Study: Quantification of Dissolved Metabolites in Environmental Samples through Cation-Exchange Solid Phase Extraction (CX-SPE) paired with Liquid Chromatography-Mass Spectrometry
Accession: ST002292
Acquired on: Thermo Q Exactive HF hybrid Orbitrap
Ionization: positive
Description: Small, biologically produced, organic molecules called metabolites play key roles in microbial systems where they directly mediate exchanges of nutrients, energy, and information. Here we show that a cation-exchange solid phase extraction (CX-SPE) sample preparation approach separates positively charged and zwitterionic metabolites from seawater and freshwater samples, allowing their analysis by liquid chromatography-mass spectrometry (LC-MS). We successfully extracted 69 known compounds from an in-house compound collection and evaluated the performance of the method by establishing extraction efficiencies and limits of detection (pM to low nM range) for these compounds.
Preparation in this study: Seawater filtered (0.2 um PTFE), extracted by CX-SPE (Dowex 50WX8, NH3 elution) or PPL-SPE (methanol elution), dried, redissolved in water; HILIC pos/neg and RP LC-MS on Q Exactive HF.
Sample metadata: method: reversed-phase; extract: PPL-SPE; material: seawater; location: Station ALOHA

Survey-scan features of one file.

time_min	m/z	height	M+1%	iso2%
0.63	109.522	4.6e5	-	-
0.65	332.743	4.7e5	-	-
0.65	183.945	4.7e5	-	-
0.65	319.849	4.4e5	-	-
0.65	202.959	4.3e5	-	-
0.65	340.775	3.4e5	-	-
0.65	238.820	4.8e5	-	-
0.65	252.801	4.3e5	-	-
0.65	289.833	3.8e5	-	-
0.65	216.940	3.5e5	-	-
0.65	512.654	3.2e5	-	-
0.65	333.811	3.1e5	-	-
0.65	344.839	2.5e5	-	-
0.65	428.796	2.5e5	-	-
0.65	522.598	2.4e5	-	-
0.66	482.638	4.7e5	-	-
0.66	252.837	4.4e5	-	-
0.66	186.896	4.3e5	-	-
0.66	192.881	4.1e5	-	-
0.66	534.648	3.8e5	-	-
0.66	422.725	3.7e5	-	-
0.66	170.962	3.5e5	-	-
0.66	364.725	3.4e5	-	-
0.66	460.756	3.3e5	-	-
0.66	480.684	3.3e5	-	-
0.66	538.642	3.0e5	-	-
0.66	279.847	3.0e5	-	-
0.66	252.887	2.3e5	-	-
0.66	364.766	2.2e5	-	-
0.66	462.753	2.1e5	-	-
0.66	760.448	5.0e5	-	-
0.66	390.719	4.8e5	-	-
0.66	416.734	4.7e5	-	-
0.66	540.595	4.7e5	-	-
0.66	706.483	4.6e5	-	-
0.66	640.537	4.5e5	-	-
0.66	698.495	4.4e5	-	-
0.66	536.645	4.4e5	-	-
0.66	522.622	4.3e5	-	-
0.66	486.632	3.9e5	-	-
0.66	762.444	3.8e5	-	-
0.66	658.510	3.6e5	-	-
0.66	660.507	3.4e5	-	-
0.66	602.548	3.4e5	-	-
0.66	718.466	3.3e5	-	-
0.66	828.435	3.2e5	-	-
0.66	596.601	3.2e5	-	-
0.66	716.468	3.1e5	-	-
0.66	818.406	3.0e5	-	-
0.66	474.692	2.9e5	-	-
0.66	422.680	2.9e5	-	-
0.66	250.840	2.8e5	-	-
0.66	400.705	2.6e5	-	-
0.66	399.707	2.4e5	-	-
0.66	308.758	2.0e5	-	-
0.67	600.551	3.9e5	-	-
0.67	594.604	3.9e5	-	-
0.67	758.450	3.4e5	-	-
0.67	728.477	2.8e5	-	-
0.67	614.557	2.2e5	-	-
0.67	740.457	2.2e5	-	-
0.67	680.500	5.0e5	-	-
0.67	840.401	4.9e5	-	-
0.67	838.403	4.5e5	-	-
0.67	670.519	4.4e5	-	-
0.67	720.489	3.9e5	-	-
0.67	202.856	3.1e5	-	-
0.67	452.662	2.6e5	-	-
0.67	454.649	2.5e5	-	-
0.67	781.481	2.5e5	-	-
0.67	738.458	2.1e5	-	-
0.68	554.602	4.9e5	-	-
0.68	502.632	4.0e5	-	-
0.68	788.433	3.9e5	-	-
0.68	800.413	3.8e5	-	-
0.68	794.422	3.8e5	-	-
0.68	334.747	3.7e5	-	-
0.68	98.920	3.2e5	-	-
0.68	510.621	3.2e5	-	-
0.68	678.505	3.1e5	-	-
0.68	763.513	2.9e5	-	-
0.68	684.497	2.8e5	-	-
0.68	844.393	2.4e5	-	-
0.68	822.399	2.3e5	-	-
0.68	560.591	2.2e5	-	-
0.68	154.880	2.1e5	-	-
0.68	856.372	2.0e5	-	-
0.68	504.675	1.7e5	-	-
0.68	779.484	4.7e5	-	-
0.68	596.555	4.6e5	-	-
0.68	648.523	4.6e5	-	-
0.68	538.597	4.5e5	-	-
0.68	710.475	4.3e5	-	-
0.68	708.478	4.3e5	-	-
0.68	796.418	4.2e5	-	-
0.68	654.514	4.2e5	-	-
0.68	496.643	3.8e5	-	-
0.68	626.538	3.7e5	-	-
0.68	824.395	3.6e5	-	-
0.68	112.896	3.5e5	-	-
0.68	712.472	3.5e5	-	-
0.68	480.638	3.3e5	-	-
0.68	568.579	3.3e5	-	-
0.68	184.854	3.1e5	-	-
0.68	278.101	3.1e5	-	-
0.68	830.386	3.0e5	-	-
0.68	773.493	2.7e5	-	-
0.68	438.685	2.7e5	-	-
0.68	656.511	2.6e5	-	-
0.68	714.470	2.5e5	-	-
0.68	821.437	2.3e5	-	-
0.68	766.437	1.8e5	-	-
0.69	614.601	4.4e5	-	-
0.69	222.868	3.9e5	-	-
0.69	618.595	3.9e5	-	-
0.69	182.856	3.4e5	-	-
0.69	554.645	3.2e5	-	-
0.69	674.557	3.1e5	-	-
0.69	304.765	3.1e5	-	-
0.69	676.554	3.0e5	-	-
0.69	340.782	2.4e5	-	-
0.69	562.634	2.3e5	-	-
0.69	672.560	2.3e5	-	-
0.69	734.512	2.3e5	-	-
0.69	328.802	2.2e5	-	-
0.69	494.615	2.2e5	-	-
0.69	790.473	1.9e5	-	-
0.69	792.471	1.9e5	-	-
0.69	142.869	1.7e5	-	-
0.69	520.593	1.2e5	-	-
0.69	210.888	4.9e5	-	-
0.69	444.719	4.9e5	-	-
0.69	508.713	4.8e5	-	-
0.69	386.761	4.8e5	-	-
0.69	426.717	4.6e5	-	-
0.69	448.757	4.3e5	-	-
0.69	496.687	4.3e5	-	-
0.69	250.051	3.8e5	-	-
0.69	252.841	3.8e5	-	-
0.69	566.671	3.7e5	-	-
0.69	368.758	3.6e5	-	-
0.69	342.869	3.5e5	-	-
0.69	568.668	3.5e5	-	-
0.69	510.710	3.5e5	-	-
0.69	398.741	3.1e5	-	-
0.69	250.843	3.1e5	-	-
0.69	626.627	2.6e5	-	-
0.69	484.675	2.6e5	-	-
0.69	732.515	2.6e5	-	-
0.69	224.865	2.5e5	-	-
0.69	171.099	2.2e5	-	-
0.69	458.696	1.9e5	-	-
0.69	620.592	1.8e5	-	-
0.69	338.785	1.5e5	-	-
0.69	245.078	1.4e5	-	-
0.69	402.679	1.4e5	-	-
0.70	174.011	4.6e5	-	-
0.70	157.047	3.6e5	-	-
0.70	124.037	1.9e5	-	-
0.70	434.101	1.8e5	-	-
0.70	282.835	1.5e5	-	-
0.70	107.967	1.5e5	-	-
0.70	462.635	1.4e5	-	-
0.71	551.022	3.2e5	-	-
0.71	553.019	2.6e5	-	-
0.71	610.977	2.6e5	-	-
0.71	152.029	2.4e5	-	-
0.71	608.980	1.9e5	-	-
0.71	280.838	1.7e5	-	-
0.71	281.843	1.5e5	-	-
0.71	668.936	1.3e5	-	-
0.71	437.101	4.3e5	-	-
0.71	495.060	3.6e5	-	-
0.71	203.053	2.3e5	-	-
0.71	150.113	1.9e5	-	-
0.71	94.006	1.1e5	-	-
0.71	282.915	9.0e4	-	-
0.72	222.879	3.0e5	-	-
0.72	173.042	1.2e5	-	-
0.72	186.932	1.1e5	-	-
0.72	136.001	9.5e4	-	-
0.72	148.061	4.5e5	-	-
0.72	104.107	2.9e5	-	-
0.72	101.060	2.2e5	-	-
0.72	142.004	2.2e5	-	-
0.72	149.023	1.7e5	-	-
0.72	139.112	1.4e5	-	-
0.72	379.150	1.2e5	-	-
0.72	163.002	1.2e5	-	-
0.72	397.019	1.1e5	-	-
0.72	136.063	7.7e4	-	-
0.72	216.994	7.0e4	-	-
0.72	335.095	6.3e4	-	-
0.73	136.022	5.0e5	-	-
0.73	375.038	2.4e5	-	-
0.73	129.091	2.0e5	-	-
0.73	135.568	1.8e5	-	-
0.73	123.079	1.4e5	-	-
0.73	365.105	1.3e5	-	-
0.73	337.153	1.1e5	-	-
0.73	228.232	8.3e4	-	-
0.73	101.079	6.1e4	-	-
0.73	209.583	2.9e5	-	-
0.73	160.023	2.7e5	-	-
0.73	379.122	2.3e5	-	-
0.73	126.983	2.2e5	-	-
0.73	130.047	1.7e5	-	-
0.73	425.127	1.6e5	-	-
0.73	235.957	1.4e5	-	-
0.73	439.116	1.2e5	-	-
0.73	189.001	1.2e5	-	-
0.73	238.085	1.2e5	-	-
0.73	371.187	1.1e5	-	-
0.73	247.079	1.0e5	-	-
0.73	94.546	9.5e4	-	-
0.73	136.039	9.2e4	-	-
0.73	273.127	7.6e4	-	-
0.73	216.940	7.0e4	-	-
0.74	233.960	4.2e5	-	-
0.74	330.059	2.4e5	-	-
0.74	274.122	1.2e5	-	-
0.74	336.955	9.8e4	-	-
0.74	147.974	9.2e4	-	-
0.74	134.118	9.0e4	-	-
0.74	423.139	8.2e4	-	-
0.74	240.927	7.9e4	-	-
0.74	160.133	7.8e4	-	-
0.74	397.133	7.8e4	-	-
0.74	176.972	7.5e4	-	-
0.74	99.056	7.4e4	-	-
0.74	159.113	7.1e4	-	-
0.74	251.934	6.8e4	-	-
0.74	217.068	4.3e5	41	-
0.74	142.939	3.6e5	-	-
0.74	119.992	2.9e5	-	-
0.74	204.123	2.9e5	-	-
0.74	132.004	2.8e5	-	-
0.74	249.937	1.7e5	-	-
0.74	163.003	1.7e5	-	-
0.74	124.044	1.6e5	-	-
0.74	142.996	1.6e5	-	-
0.74	146.030	1.4e5	-	-
0.74	186.956	1.1e5	-	-
0.74	170.970	1.1e5	-	-
0.74	140.070	9.7e4	-	-
0.74	184.043	9.4e4	-	-
0.74	150.965	9.3e4	-	-
0.74	166.064	8.9e4	-	-
0.74	189.123	8.3e4	-	-
0.74	119.086	7.3e4	-	-
0.74	183.034	7.0e4	-	-
0.74	368.155	6.9e4	-	-
0.74	179.074	6.0e4	-	-
0.75	281.105	1.5e5	-	-
0.75	109.102	1.4e5	-	-
0.75	152.017	1.2e5	-	-
0.75	162.113	1.0e5	-	-
0.75	123.117	9.1e4	-	-
0.75	203.074	8.4e4	-	-
0.75	456.927	7.8e4	-	-
0.75	207.068	7.4e4	-	-
0.75	115.076	2.3e5	-	-
0.75	180.380	1.7e5	-	-
0.75	165.985	1.5e5	-	-
0.75	305.084	1.3e5	-	-
0.75	115.948	1.3e5	-	-
0.75	157.122	1.3e5	-	-
0.75	151.112	1.1e5	-	-
0.75	127.112	1.1e5	-	-
0.75	289.139	8.6e4	-	-
0.75	220.051	7.3e4	-	-
0.76	106.992	3.0e5	-	-
0.76	125.003	2.4e5	-	-
0.76	100.937	2.4e5	-	-
0.76	324.165	1.9e5	-	-
0.76	131.930	1.4e5	-	-
0.76	230.085	1.3e5	-	-
0.76	116.977	1.0e5	-	-
0.76	102.022	9.6e4	-	-
0.76	172.153	9.2e4	-	-
0.76	170.096	8.7e4	-	-
0.76	280.139	7.1e4	-	-
0.76	216.096	4.5e5	-	-
0.76	192.123	3.9e5	-	-
0.76	124.041	3.9e5	-	-
0.76	159.030	3.9e5	-	-
0.76	206.139	2.1e5	-	-
0.76	222.134	1.6e5	-	-
0.76	139.143	1.6e5	-	-
0.76	319.100	1.6e5	-	-
0.76	301.103	1.4e5	-	-
0.76	108.045	1.3e5	-	-
0.76	169.122	1.2e5	-	-
0.76	338.145	1.2e5	-	-
0.76	104.968	1.1e5	-	-
0.76	126.990	9.9e4	-	-
0.76	185.154	9.0e4	-	-
0.76	272.124	9.0e4	-	-
0.76	139.039	8.2e4	-	-
0.76	169.977	7.2e4	-	-
0.77	187.058	4.6e5	-	-
0.77	361.016	3.7e5	-	-
0.77	239.095	2.5e5	-	-
0.77	144.102	2.2e5	-	-
0.77	165.988	2.2e5	-	-
0.77	177.017	1.5e5	-	-
0.77	187.108	1.3e5	-	-
0.77	95.044	1.2e5	-	-
0.77	310.150	1.0e5	-	-
0.77	329.098	1.0e5	-	-
0.77	185.092	9.8e4	-	-
0.77	153.127	9.8e4	-	-
0.77	243.098	9.7e4	-	-
0.77	228.084	8.6e4	-	-
0.77	359.108	8.6e4	-	-
0.77	136.018	8.1e4	-	-
0.77	163.039	7.8e4	-	-
0.77	354.176	7.7e4	-	-
0.77	126.972	7.7e4	-	-
0.77	349.111	1.5e5	-	-
0.77	246.134	1.5e5	-	-
0.77	147.031	1.3e5	-	-
0.77	363.126	1.0e5	-	-
0.77	307.150	9.5e4	-	-
0.77	139.924	7.4e4	-	-
0.78	168.565	4.0e5	-	-
0.78	198.001	3.2e5	-	-
0.78	162.034	2.7e5	-	-
0.78	111.024	2.4e5	-	-
0.78	174.954	2.1e5	-	-
0.78	136.994	2.1e5	-	-
0.78	254.160	2.0e5	-	-
0.78	215.994	1.8e5	-	-
0.78	142.086	1.2e5	-	-
0.78	258.109	1.1e5	-	-
0.78	194.975	1.0e5	-	-
0.78	343.090	1.0e5	-	-
0.78	323.091	1.0e5	-	-
0.78	244.093	9.8e4	-	-
0.78	165.068	9.7e4	-	-
0.78	155.993	9.2e4	-	-
0.78	152.995	9.2e4	-	-
0.78	152.046	8.9e4	-	-
0.78	333.116	8.6e4	-	-
0.78	285.108	8.1e4	-	-
0.78	274.140	7.9e4	-	-
0.78	298.042	7.6e4	-	-
0.78	138.034	7.4e4	-	-
0.78	263.095	7.3e4	-	-
0.78	209.154	7.1e4	-	-
0.78	97.008	4.7e5	-	-
0.78	172.019	4.3e5	-	-
0.78	144.024	2.8e5	-	-
0.78	231.971	2.6e5	-	-
0.78	320.074	2.2e5	-	-
0.78	161.050	2.1e5	-	-
0.78	190.029	1.7e5	-	-
0.78	194.966	1.7e5	-	-
0.78	146.980	1.6e5	-	-
0.78	192.976	1.6e5	-	-
0.78	149.953	1.5e5	-	-
0.78	115.958	1.4e5	-	-
0.78	222.961	1.4e5	-	-
0.78	179.013	1.3e5	-	-
0.78	149.003	1.3e5	-	-
0.78	117.103	1.3e5	-	-
0.78	144.037	1.2e5	-	-
0.78	141.091	1.2e5	-	-
0.78	136.035	1.1e5	-	-
0.78	167.963	1.1e5	-	-
0.78	161.063	1.0e5	-	-
0.78	137.990	1.0e5	-	-
0.78	151.950	1.0e5	-	-
0.78	347.131	9.9e4	-	-
0.78	247.943	9.4e4	-	-
0.78	121.008	9.3e4	-	-
0.78	174.995	9.2e4	-	-
0.78	317.091	8.3e4	-	-
0.78	196.097	8.0e4	-	-
0.78	121.966	7.6e4	-	-
0.78	146.039	7.0e4	-	-
0.78	233.150	6.3e4	-	-
0.79	156.984	4.2e5	-	-
0.79	144.982	3.4e5	-	-
0.79	207.985	2.5e5	-	-
0.79	102.536	2.5e5	-	-
0.79	222.558	2.2e5	-	-
0.79	149.940	2.0e5	-	-
0.79	153.077	2.0e5	-	-
0.79	193.029	1.7e5	-	-
0.79	294.000	1.6e5	-	-
0.79	99.513	1.4e5	-	-
0.79	125.096	1.3e5	-	-
0.79	158.981	1.2e5	-	-
0.79	185.024	1.2e5	-	-
0.79	94.042	1.2e5	-	-
0.79	142.052	1.1e5	-	-
0.79	220.154	1.1e5	-	-
0.79	292.079	1.0e5	-	-
0.79	198.011	9.8e4	-	-
